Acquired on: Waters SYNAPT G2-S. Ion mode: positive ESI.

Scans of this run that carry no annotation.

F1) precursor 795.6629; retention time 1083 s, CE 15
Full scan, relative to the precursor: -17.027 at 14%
<peaks>
680.188 1000
396.160 973
404.868 946
647.744 946
514.753 919
593.559 892
557.631 811
436.735 703
526.847 703
547.692 676
</peaks>

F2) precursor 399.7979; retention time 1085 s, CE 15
<peaks>
264.802 1000
321.839 901
268.828 648
245.777 591
368.808 591
295.868 549
197.859 479
177.130 451
321.800 451
322.847 451
</peaks>

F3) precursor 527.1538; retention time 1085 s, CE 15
<peaks>
334.716 1000
372.022 984
136.064 778
324.174 762
355.837 714
366.141 635
274.829 619
149.028 556
314.806 556
301.761 540
</peaks>

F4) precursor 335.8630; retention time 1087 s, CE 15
<peaks>
152.081 1000
117.002 894
235.874 894
297.062 809
241.882 724
291.889 724
185.836 702
233.838 702
209.874 660
173.876 638
</peaks>

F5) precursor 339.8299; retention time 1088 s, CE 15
<peaks>
132.905 1000
254.808 833
202.835 750
171.858 708
236.874 708
296.361 625
241.099 624
131.910 500
188.831 479
280.841 479
</peaks>

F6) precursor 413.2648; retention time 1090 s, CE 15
<peaks>
265.813 1000
281.975 998
267.808 981
298.848 947
204.834 826
189.239 809
331.789 757
329.815 712
162.941 688
256.980 688
</peaks>

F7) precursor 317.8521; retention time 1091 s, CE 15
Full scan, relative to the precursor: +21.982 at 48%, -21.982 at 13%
<peaks>
214.828 1000
191.855 860
238.841 760
189.122 700
150.886 600
305.801 560
284.875 540
144.864 420
156.887 400
191.174 400
</peaks>

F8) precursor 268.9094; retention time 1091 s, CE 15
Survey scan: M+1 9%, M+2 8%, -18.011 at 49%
<peaks>
189.869 1000
209.872 778
224.910 600
252.945 556
132.906 438
187.857 400
205.865 378
210.884 378
212.837 355
155.911 333
</peaks>

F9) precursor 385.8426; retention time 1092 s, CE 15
<peaks>
301.839 1000
347.817 965
371.807 860
252.879 790
280.847 684
317.396 597
251.179 562
254.049 562
264.802 562
351.806 562
</peaks>

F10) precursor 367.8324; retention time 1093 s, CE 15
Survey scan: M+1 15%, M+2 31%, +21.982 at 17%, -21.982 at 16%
<peaks>
294.318 1000
169.031 983
178.905 860
332.823 811
193.882 793
209.880 604
285.800 604
279.847 535
258.822 517
205.097 466
</peaks>

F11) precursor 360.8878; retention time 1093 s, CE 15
<peaks>
206.899 1000
124.039 699
206.906 679
216.859 622
224.914 591
194.876 590
246.899 590
299.175 543
279.051 528
305.086 513
</peaks>

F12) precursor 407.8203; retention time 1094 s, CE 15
<peaks>
326.795 1000
262.872 849
264.805 578
261.796 557
303.774 557
316.797 515
308.791 501
305.853 473
264.795 452
284.801 431
</peaks>

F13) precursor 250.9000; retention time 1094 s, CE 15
<peaks>
150.919 1000
134.904 575
230.000 575
208.376 362
</peaks>

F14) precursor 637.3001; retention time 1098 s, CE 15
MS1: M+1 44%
<peaks>
449.213 1000
556.128 778
507.103 714
485.744 571
434.878 556
505.104 540
368.755 508
488.651 460
405.128 428
419.707 428
</peaks>

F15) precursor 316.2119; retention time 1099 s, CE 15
<peaks>
217.122 1000
257.832 1000
180.900 780
232.089 744
174.959 721
277.207 721
212.893 698
275.093 651
250.836 628
174.934 604
</peaks>

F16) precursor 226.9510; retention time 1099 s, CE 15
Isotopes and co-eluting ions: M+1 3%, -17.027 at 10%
<peaks>
156.889 1000
221.428 805
167.874 694
</peaks>

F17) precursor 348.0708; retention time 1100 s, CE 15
<peaks>
204.834 1000
136.062 486
222.846 192
289.838 132
240.854 124
156.889 105
248.015 96
205.836 92
319.852 83
266.836 81
</peaks>

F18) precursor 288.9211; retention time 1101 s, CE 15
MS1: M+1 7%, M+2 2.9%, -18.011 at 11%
<peaks>
219.937 1000
229.846 976
266.887 951
128.874 829
184.866 732
154.890 708
200.836 708
265.853 683
150.915 585
175.959 512
</peaks>

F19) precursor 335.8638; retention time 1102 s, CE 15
<peaks>
206.846 1000
187.838 613
202.843 601
252.840 533
197.994 520
225.910 453
189.847 440
237.832 400
232.840 387
280.858 387
</peaks>

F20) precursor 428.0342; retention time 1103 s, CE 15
<peaks>
136.064 1000
317.819 750
337.782 688
230.054 663
257.767 613
397.751 563
206.898 538
250.816 413
316.854 413
321.831 400
</peaks>

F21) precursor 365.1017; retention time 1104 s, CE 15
<peaks>
365.099 1000
289.843 877
287.314 754
277.805 737
258.893 719
248.856 544
302.827 495
172.903 404
283.792 404
342.764 404
</peaks>

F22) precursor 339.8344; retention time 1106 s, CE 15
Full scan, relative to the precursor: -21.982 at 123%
<peaks>
190.834 1000
171.859 977
223.845 907
169.046 814
278.154 674
188.839 604
225.047 604
186.838 566
187.832 535
214.087 535
</peaks>

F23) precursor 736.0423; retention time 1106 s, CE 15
<peaks>
470.719 1000
601.732 611
369.809 542
602.754 486
391.095 458
486.721 444
658.990 444
407.490 403
469.784 389
534.758 389
</peaks>

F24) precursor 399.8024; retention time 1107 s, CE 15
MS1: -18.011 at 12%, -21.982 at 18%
<peaks>
310.026 1000
264.808 959
327.067 939
170.909 877
264.922 816
240.874 704
295.796 653
154.932 633
341.806 592
292.790 571
</peaks>

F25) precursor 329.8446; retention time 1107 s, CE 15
<peaks>
269.843 1000
249.831 836
248.841 611
187.857 576
249.837 541
248.830 463
313.081 446
290.850 424
132.904 370
252.895 370
</peaks>

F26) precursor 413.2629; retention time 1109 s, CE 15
<peaks>
327.805 1000
265.807 979
355.801 714
302.138 694
203.808 653
353.801 633
336.785 612
216.930 592
294.794 592
227.914 591
</peaks>

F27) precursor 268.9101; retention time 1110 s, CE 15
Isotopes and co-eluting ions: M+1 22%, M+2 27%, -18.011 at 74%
<peaks>
222.917 1000
209.871 849
132.904 812
196.913 528
162.933 490
211.864 490
192.864 453
194.914 434
116.931 396
194.863 377
</peaks>

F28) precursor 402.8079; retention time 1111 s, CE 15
<peaks>
327.402 1000
302.818 939
264.798 673
296.807 673
174.903 653
193.943 633
323.806 612
237.014 571
298.789 571
277.835 551
</peaks>

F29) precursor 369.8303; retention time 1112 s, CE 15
<peaks>
270.146 1000
192.883 598
208.954 563
287.852 471
280.792 460
333.781 460
171.984 448
289.743 448
224.816 437
209.869 391
</peaks>

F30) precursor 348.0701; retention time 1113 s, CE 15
<peaks>
136.063 1000
204.831 485
204.837 352
267.841 267
305.296 259
222.845 250
311.831 203
293.820 177
127.955 138
205.828 134
</peaks>

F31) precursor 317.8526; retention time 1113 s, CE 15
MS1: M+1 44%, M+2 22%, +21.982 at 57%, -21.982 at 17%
<peaks>
200.833 1000
195.839 816
196.830 673
230.837 592
188.839 571
175.831 531
240.827 469
240.841 469
247.834 469
260.245 449
</peaks>

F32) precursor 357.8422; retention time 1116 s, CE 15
<peaks>
254.849 1000
206.901 698
271.847 466
170.141 438
301.819 400
211.068 391
228.865 373
189.870 343
249.833 336
256.853 335
</peaks>

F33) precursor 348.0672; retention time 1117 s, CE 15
<peaks>
204.830 1000
136.062 984
204.836 887
266.839 841
132.906 518
249.832 495
206.832 412
311.834 313
274.851 286
119.153 266
</peaks>

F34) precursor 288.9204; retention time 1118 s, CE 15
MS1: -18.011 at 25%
<peaks>
248.889 1000
230.820 794
168.820 574
210.880 574
214.830 508
144.867 492
154.902 459
114.877 377
250.840 377
128.967 361
</peaks>

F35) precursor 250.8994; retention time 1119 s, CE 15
<peaks>
117.071 1000
190.942 921
165.929 392
179.067 392
192.067 373
217.162 373
196.859 294
129.105 274
188.860 274
211.930 274
</peaks>

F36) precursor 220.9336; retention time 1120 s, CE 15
<peaks>
110.826 1000
171.206 306
113.862 286
</peaks>

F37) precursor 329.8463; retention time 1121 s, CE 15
<peaks>
157.982 1000
199.833 569
232.828 505
249.830 493
200.832 440
135.004 401
212.852 358
195.819 339
233.835 339
289.848 339
</peaks>

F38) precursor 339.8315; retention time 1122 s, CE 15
<peaks>
224.915 1000
206.903 961
270.994 843
171.857 702
232.871 686
307.836 627
204.831 608
191.189 588
174.926 569
124.991 471
</peaks>

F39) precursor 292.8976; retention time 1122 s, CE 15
<peaks>
206.893 1000
227.888 735
170.022 500
180.920 471
200.956 471
258.896 441
205.832 412
192.875 397
227.875 368
173.098 353
</peaks>

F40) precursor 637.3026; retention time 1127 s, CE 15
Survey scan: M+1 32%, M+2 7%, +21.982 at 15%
<peaks>
398.774 1000
477.807 921
560.681 921
540.728 895
555.659 895
394.340 869
416.780 790
512.624 790
457.717 710
344.786 684
</peaks>

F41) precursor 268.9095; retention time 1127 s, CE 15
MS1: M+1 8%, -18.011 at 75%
<peaks>
209.876 1000
230.845 915
210.882 559
198.931 542
252.952 456
223.873 439
212.877 390
207.872 373
207.897 356
264.806 356
</peaks>

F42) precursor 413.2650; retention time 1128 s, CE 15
<peaks>
355.799 1000
327.803 885
222.907 584
341.871 558
329.808 504
144.867 389
240.824 381
246.774 363
278.825 363
286.885 363
</peaks>

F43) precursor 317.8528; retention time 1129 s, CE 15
<peaks>
136.064 1000
200.838 896
264.873 729
211.791 562
214.852 562
139.959 558
180.895 542
218.963 500
224.827 479
189.808 458
</peaks>

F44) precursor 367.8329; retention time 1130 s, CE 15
<peaks>
189.982 1000
132.918 889
224.836 815
274.847 741
143.863 704
302.796 648
240.860 593
131.882 570
222.848 556
249.837 556
</peaks>

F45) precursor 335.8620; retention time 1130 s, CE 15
<peaks>
204.833 1000
274.890 386
276.808 382
299.845 292
255.848 277
200.965 252
244.872 252
263.839 244
297.870 235
299.834 235
</peaks>

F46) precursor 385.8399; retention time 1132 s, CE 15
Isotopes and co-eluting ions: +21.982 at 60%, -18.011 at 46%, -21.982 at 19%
<peaks>
292.862 1000
256.853 852
277.840 654
279.840 568
321.816 556
252.904 506
302.815 494
219.037 481
371.814 457
267.798 434
</peaks>

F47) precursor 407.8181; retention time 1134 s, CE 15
<peaks>
326.798 1000
404.166 724
239.253 672
349.745 672
169.015 638
273.833 638
219.993 604
237.907 586
256.853 586
328.804 569
</peaks>

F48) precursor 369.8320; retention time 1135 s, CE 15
<peaks>
136.062 1000
227.788 768
309.797 739
270.801 638
276.178 609
312.814 580
318.897 536
269.848 480
305.838 435
144.928 420
</peaks>

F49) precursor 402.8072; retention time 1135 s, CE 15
<peaks>
222.846 1000
237.296 965
307.812 754
136.064 737
187.916 649
310.815 649
326.800 649
214.920 631
253.086 614
259.857 579
</peaks>

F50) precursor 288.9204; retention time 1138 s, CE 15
<peaks>
186.897 1000
122.119 936
196.966 894
231.871 702
212.871 638
211.871 595
144.867 489
198.927 468
232.981 468
209.870 447
</peaks>

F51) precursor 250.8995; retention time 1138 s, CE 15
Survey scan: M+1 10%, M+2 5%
<peaks>
133.905 1000
134.906 919
195.907 780
185.928 641
115.870 501
160.983 418
221.870 418
</peaks>

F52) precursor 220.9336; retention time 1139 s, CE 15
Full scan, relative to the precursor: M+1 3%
<peaks>
135.985 1000
135.946 556
</peaks>

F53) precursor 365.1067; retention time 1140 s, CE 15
<peaks>
208.905 1000
365.109 750
195.915 667
307.801 667
260.857 597
282.891 597
289.839 579
204.831 569
212.853 569
278.882 569
</peaks>

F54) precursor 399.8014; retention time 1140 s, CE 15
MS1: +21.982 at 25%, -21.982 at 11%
<peaks>
264.798 1000
230.791 987
288.774 816
299.031 737
343.824 673
337.785 566
295.823 526
158.930 513
250.812 513
296.809 500
</peaks>

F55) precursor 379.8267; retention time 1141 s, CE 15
<peaks>
320.805 1000
320.746 762
311.721 635
239.902 619
342.823 603
234.158 556
244.863 556
292.836 540
252.869 524
294.787 508
</peaks>

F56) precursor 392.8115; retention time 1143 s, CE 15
<peaks>
349.027 1000
349.021 295
187.055 210
263.849 201
140.963 174
195.971 165
177.064 152
308.860 147
241.788 137
258.833 134
</peaks>

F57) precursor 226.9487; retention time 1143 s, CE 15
<peaks>
156.890 1000
167.918 944
</peaks>

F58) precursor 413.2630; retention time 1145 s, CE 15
<peaks>
355.800 1000
279.836 937
306.909 619
304.762 589
404.126 544
278.913 514
259.822 498
261.781 483
265.812 483
118.921 468
</peaks>

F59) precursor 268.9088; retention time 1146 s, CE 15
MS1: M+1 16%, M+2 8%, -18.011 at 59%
<peaks>
192.869 1000
225.869 558
170.863 488
246.837 488
182.934 465
127.892 442
158.105 442
209.868 395
252.950 395
212.113 390
</peaks>

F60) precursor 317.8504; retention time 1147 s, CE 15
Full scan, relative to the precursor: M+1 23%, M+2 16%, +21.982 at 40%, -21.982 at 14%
<peaks>
169.098 1000
250.852 754
211.855 672
270.858 524
172.952 508
278.832 508
206.866 475
244.785 475
181.867 459
236.866 459
</peaks>

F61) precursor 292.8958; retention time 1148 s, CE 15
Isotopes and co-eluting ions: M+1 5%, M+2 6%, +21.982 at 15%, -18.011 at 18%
<peaks>
198.837 1000
199.032 889
118.135 852
209.882 704
201.937 685
187.871 574
214.846 574
202.839 500
207.876 481
232.869 481
</peaks>

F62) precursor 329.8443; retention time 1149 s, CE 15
<peaks>
249.837 1000
287.849 261
217.845 239
199.830 199
269.839 192
232.825 170
283.321 134
132.901 130
244.856 123
229.997 116
</peaks>

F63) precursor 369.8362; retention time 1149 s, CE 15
<peaks>
309.843 1000
261.973 747
310.875 542
342.846 494
244.790 470
277.814 465
284.846 458
132.906 349
230.839 349
239.882 349
</peaks>

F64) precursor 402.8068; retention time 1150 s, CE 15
<peaks>
167.088 1000
250.820 815
273.851 759
255.770 741
305.827 593
347.819 575
283.806 574
300.821 556
324.814 537
253.801 519
</peaks>

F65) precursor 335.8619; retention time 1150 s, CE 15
<peaks>
273.868 1000
233.839 734
138.913 620
190.827 532
255.849 494
162.882 418
290.856 418
323.367 392
243.977 354
299.829 354
</peaks>

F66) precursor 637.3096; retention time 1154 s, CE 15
<peaks>
620.722 1000
398.845 846
356.804 827
495.748 808
602.042 789
504.787 635
304.170 596
460.918 577
416.770 500
430.724 500
</peaks>

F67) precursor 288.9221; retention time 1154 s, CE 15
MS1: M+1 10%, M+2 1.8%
<peaks>
231.887 1000
231.877 574
228.881 468
230.878 409
200.840 408
212.868 379
196.876 363
227.870 347
214.969 332
172.865 317
</peaks>

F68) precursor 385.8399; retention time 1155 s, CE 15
<peaks>
278.821 1000
321.807 865
280.794 731
320.791 692
212.860 654
266.793 635
255.854 596
278.798 577
321.760 558
183.967 557
</peaks>

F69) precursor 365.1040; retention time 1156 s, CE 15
<peaks>
159.972 1000
283.810 980
155.029 843
305.081 726
348.820 687
265.824 627
151.044 608
233.050 588
348.224 588
203.849 569
</peaks>

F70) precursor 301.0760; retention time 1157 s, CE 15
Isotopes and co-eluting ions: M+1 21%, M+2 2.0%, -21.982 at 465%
<peaks>
176.903 1000
172.866 464
230.876 406
204.839 377
268.911 348
270.839 348
144.867 331
192.867 319
224.993 304
134.889 290
</peaks>

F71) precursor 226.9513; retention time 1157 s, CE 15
<peaks>
149.905 1000
161.927 525
206.829 350
</peaks>

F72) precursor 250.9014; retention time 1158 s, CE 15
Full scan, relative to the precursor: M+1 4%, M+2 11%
<peaks>
172.108 1000
193.888 895
206.907 737
</peaks>

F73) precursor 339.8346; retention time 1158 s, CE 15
<peaks>
187.130 1000
216.855 667
186.993 653
132.903 573
294.843 533
188.836 453
245.859 440
224.912 387
320.816 387
248.829 360
</peaks>

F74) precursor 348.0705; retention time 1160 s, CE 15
<peaks>
204.835 1000
136.061 786
205.831 343
309.797 277
249.838 277
269.834 267
240.855 231
307.032 199
297.801 194
142.032 180
</peaks>

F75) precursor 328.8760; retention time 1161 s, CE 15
<peaks>
269.837 1000
287.857 406
270.857 400
269.231 377
222.845 370
200.887 319
308.059 297
171.000 283
157.004 275
161.024 268
</peaks>

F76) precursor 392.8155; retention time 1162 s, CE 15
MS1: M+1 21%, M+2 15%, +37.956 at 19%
<peaks>
349.022 1000
305.785 833
307.848 833
244.794 796
294.292 796
308.827 648
228.845 629
327.791 611
318.277 574
363.789 574
</peaks>

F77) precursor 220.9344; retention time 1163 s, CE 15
<peaks>
122.183 1000
</peaks>

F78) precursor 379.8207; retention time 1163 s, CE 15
<peaks>
245.826 1000
227.814 849
331.154 705
184.888 672
293.832 656
251.875 623
170.991 590
212.847 590
261.808 590
189.947 574
</peaks>

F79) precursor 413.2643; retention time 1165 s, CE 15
<peaks>
264.800 1000
266.805 833
329.820 617
244.805 574
267.811 517
277.851 517
287.354 502
351.323 474
299.806 431
413.265 416
</peaks>

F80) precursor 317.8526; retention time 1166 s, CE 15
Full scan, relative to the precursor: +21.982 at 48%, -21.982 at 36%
<peaks>
256.885 1000
191.886 831
186.885 615
272.892 600
273.835 461
172.869 459
236.876 431
254.896 415
188.877 385
211.852 369
</peaks>

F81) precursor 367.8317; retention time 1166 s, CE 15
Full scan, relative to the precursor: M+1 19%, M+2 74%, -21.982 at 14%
<peaks>
309.800 1000
276.832 956
287.964 881
240.857 769
136.066 746
136.062 690
311.834 675
221.000 656
309.806 582
288.847 543
</peaks>

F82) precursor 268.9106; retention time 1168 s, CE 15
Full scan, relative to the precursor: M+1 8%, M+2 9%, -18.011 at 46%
<peaks>
209.868 1000
116.934 581
210.877 516
131.084 500
162.011 484
194.873 419
121.073 403
198.868 371
120.953 339
180.921 323
</peaks>

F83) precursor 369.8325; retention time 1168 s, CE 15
<peaks>
230.843 1000
249.147 625
170.958 556
272.800 556
310.812 514
239.890 472
245.826 444
192.888 431
222.828 431
140.069 389
</peaks>

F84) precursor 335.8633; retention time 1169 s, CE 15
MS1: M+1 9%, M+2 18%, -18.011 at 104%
<peaks>
319.334 1000
204.833 652
206.903 652
142.959 500
140.959 446
190.825 413
189.871 402
261.851 337
280.840 337
111.891 324
</peaks>

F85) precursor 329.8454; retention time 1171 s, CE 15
<peaks>
232.827 1000
231.841 742
217.842 702
214.915 502
132.015 469
189.038 437
218.845 417
274.786 404
163.072 360
117.109 349
</peaks>

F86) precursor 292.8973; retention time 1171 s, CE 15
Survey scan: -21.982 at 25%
<peaks>
116.930 1000
139.888 872
192.868 835
250.864 816
224.161 779
163.965 594
116.933 576
255.846 538
196.892 482
202.870 464
</peaks>

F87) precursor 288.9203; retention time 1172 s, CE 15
<peaks>
213.861 1000
229.876 678
212.868 655
143.085 621
132.901 604
211.876 425
203.916 368
132.906 328
206.902 310
144.870 285
</peaks>

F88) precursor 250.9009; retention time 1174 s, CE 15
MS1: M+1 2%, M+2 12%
<peaks>
132.906 1000
193.065 821
146.886 786
212.845 786
124.990 750
119.083 607
172.860 607
</peaks>

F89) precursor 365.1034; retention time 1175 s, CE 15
<peaks>
289.830 1000
246.858 714
187.811 571
188.849 571
136.059 529
262.786 529
290.837 514
290.816 486
350.869 486
209.877 471
</peaks>

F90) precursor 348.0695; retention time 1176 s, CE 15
<peaks>
204.833 1000
136.062 607
249.834 509
204.828 348
106.953 312
314.910 269
266.838 259
268.836 259
136.066 246
284.840 235
</peaks>

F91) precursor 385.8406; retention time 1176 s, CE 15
<peaks>
256.849 1000
367.821 506
136.065 494
274.857 494
265.796 458
376.855 446
222.128 434
270.872 434
279.767 410
323.830 398
</peaks>

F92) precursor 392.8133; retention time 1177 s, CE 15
<peaks>
156.890 1000
334.792 477
302.842 455
302.822 429
285.820 386
358.816 386
198.915 364
268.842 364
196.886 352
152.903 318
</peaks>

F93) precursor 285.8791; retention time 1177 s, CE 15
<peaks>
209.873 1000
229.874 279
210.870 264
227.885 191
191.861 151
233.861 128
198.871 117
212.892 114
268.937 110
172.871 99
</peaks>

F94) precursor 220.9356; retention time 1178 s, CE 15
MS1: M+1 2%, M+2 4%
<peaks>
185.583 1000
177.653 471
164.104 229
219.260 228
</peaks>

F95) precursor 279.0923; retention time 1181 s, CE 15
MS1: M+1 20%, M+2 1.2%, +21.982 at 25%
<peaks>
201.044 1000
279.090 511
201.052 184
171.038 138
173.048 133
202.050 122
123.002 92
128.870 75
211.871 63
257.723 48
</peaks>

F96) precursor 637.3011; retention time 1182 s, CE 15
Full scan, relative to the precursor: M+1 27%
<peaks>
329.054 1000
458.690 945
544.791 917
530.666 889
531.684 889
593.708 889
390.979 750
516.767 722
551.699 722
531.722 695
</peaks>

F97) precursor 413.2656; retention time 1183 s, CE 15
<peaks>
413.263 1000
357.804 482
212.840 459
309.792 441
278.778 425
249.840 412
388.796 412
249.858 376
160.903 351
184.885 341
</peaks>

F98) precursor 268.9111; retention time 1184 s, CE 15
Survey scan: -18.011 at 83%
<peaks>
138.025 1000
150.919 784
192.870 695
210.878 686
233.859 647
130.865 569
132.906 569
164.928 569
113.963 549
192.876 540
</peaks>

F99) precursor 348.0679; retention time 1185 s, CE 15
<peaks>
204.833 1000
136.061 901
249.833 391
248.828 292
310.102 280
222.841 255
135.985 226
266.833 214
202.836 202
258.833 185
</peaks>

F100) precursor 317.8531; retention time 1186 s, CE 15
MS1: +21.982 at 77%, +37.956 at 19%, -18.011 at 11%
<peaks>
229.844 1000
271.129 902
134.941 885
232.090 672
232.914 672
236.876 672
119.923 590
196.900 524
211.852 524
228.817 524
</peaks>

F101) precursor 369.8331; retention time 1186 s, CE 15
<peaks>
293.826 1000
232.079 933
203.898 863
207.028 839
210.140 839
158.032 793
245.815 793
252.820 770
310.800 723
285.874 676
</peaks>

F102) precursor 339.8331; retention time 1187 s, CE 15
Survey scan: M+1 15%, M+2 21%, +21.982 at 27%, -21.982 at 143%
<peaks>
206.897 1000
306.859 827
208.856 812
267.834 756
204.833 656
280.909 584
207.901 525
277.820 485
224.914 428
248.836 414
</peaks>

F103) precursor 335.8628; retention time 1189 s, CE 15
<peaks>
206.899 1000
278.795 744
276.912 531
255.854 501
188.159 471
252.137 471
190.830 455
201.937 455
202.855 425
250.930 425
</peaks>

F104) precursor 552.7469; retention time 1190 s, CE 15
<peaks>
500.206 1000
377.757 689
404.710 648
454.725 527
485.758 514
437.793 473
469.788 459
263.861 446
355.792 446
336.862 432
</peaks>

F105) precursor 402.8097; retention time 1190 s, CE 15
<peaks>
136.086 1000
351.014 961
298.804 808
199.851 750
224.945 692
323.804 692
350.778 654
174.077 635
295.081 635
159.064 632
</peaks>

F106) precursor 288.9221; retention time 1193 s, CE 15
<peaks>
211.181 1000
213.886 966
212.880 959
208.890 864
193.875 746
116.870 731
212.864 627
195.860 576
191.855 542
134.058 508
</peaks>

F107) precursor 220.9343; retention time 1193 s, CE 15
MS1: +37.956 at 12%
<peaks>
200.685 1000
145.910 954
151.922 818
</peaks>

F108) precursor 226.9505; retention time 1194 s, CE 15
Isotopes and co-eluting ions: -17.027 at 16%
<peaks>
150.210 1000
185.887 679
112.902 572
149.911 572
</peaks>

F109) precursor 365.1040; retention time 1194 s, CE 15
<peaks>
365.108 1000
234.917 474
265.802 371
152.058 361
330.841 361
211.925 351
260.842 340
125.025 330
308.803 320
225.814 299
</peaks>

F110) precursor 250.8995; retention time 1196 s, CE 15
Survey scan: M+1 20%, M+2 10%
<peaks>
178.985 1000
132.903 594
150.910 464
185.916 406
200.889 406
133.178 333
105.916 290
235.130 275
133.906 261
194.903 261
</peaks>

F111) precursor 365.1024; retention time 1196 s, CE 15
<peaks>
303.808 1000
245.791 700
228.987 683
144.934 667
228.153 650
296.339 583
307.081 583
214.818 550
213.256 533
190.897 517
</peaks>

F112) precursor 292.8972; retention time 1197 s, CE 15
<peaks>
209.869 1000
209.874 892
227.891 719
161.812 484
235.801 484
191.777 455
237.876 440
192.872 431
224.911 411
198.098 396
</peaks>

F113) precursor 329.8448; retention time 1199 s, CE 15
<peaks>
203.028 1000
312.841 1000
178.994 936
123.115 903
201.032 903
270.855 903
269.834 871
251.828 841
186.915 839
271.847 839
</peaks>

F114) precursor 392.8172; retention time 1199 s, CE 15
<peaks>
302.826 1000
128.897 780
212.826 760
228.843 760
201.042 700
299.839 680
305.752 660
312.821 660
200.822 640
327.838 600
</peaks>

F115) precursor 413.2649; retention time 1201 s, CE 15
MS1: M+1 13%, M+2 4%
<peaks>
197.900 1000
366.845 830
322.814 698
280.089 660
136.062 642
187.143 642
264.811 642
186.889 620
302.830 604
413.267 604
</peaks>

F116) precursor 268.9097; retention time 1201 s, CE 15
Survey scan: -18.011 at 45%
<peaks>
223.926 1000
198.104 827
127.889 673
174.854 673
132.903 577
208.900 577
184.121 500
210.882 488
229.895 461
212.873 423
</peaks>

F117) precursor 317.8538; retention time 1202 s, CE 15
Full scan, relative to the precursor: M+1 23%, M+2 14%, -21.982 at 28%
<peaks>
204.886 1000
184.885 745
236.876 706
116.930 627
227.077 627
255.867 549
216.867 529
276.912 529
244.862 510
287.790 510
</peaks>

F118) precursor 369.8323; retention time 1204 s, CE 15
<peaks>
332.122 1000
176.881 982
234.840 909
173.838 727
278.982 691
296.309 655
209.855 618
249.836 607
283.856 600
223.915 582
</peaks>
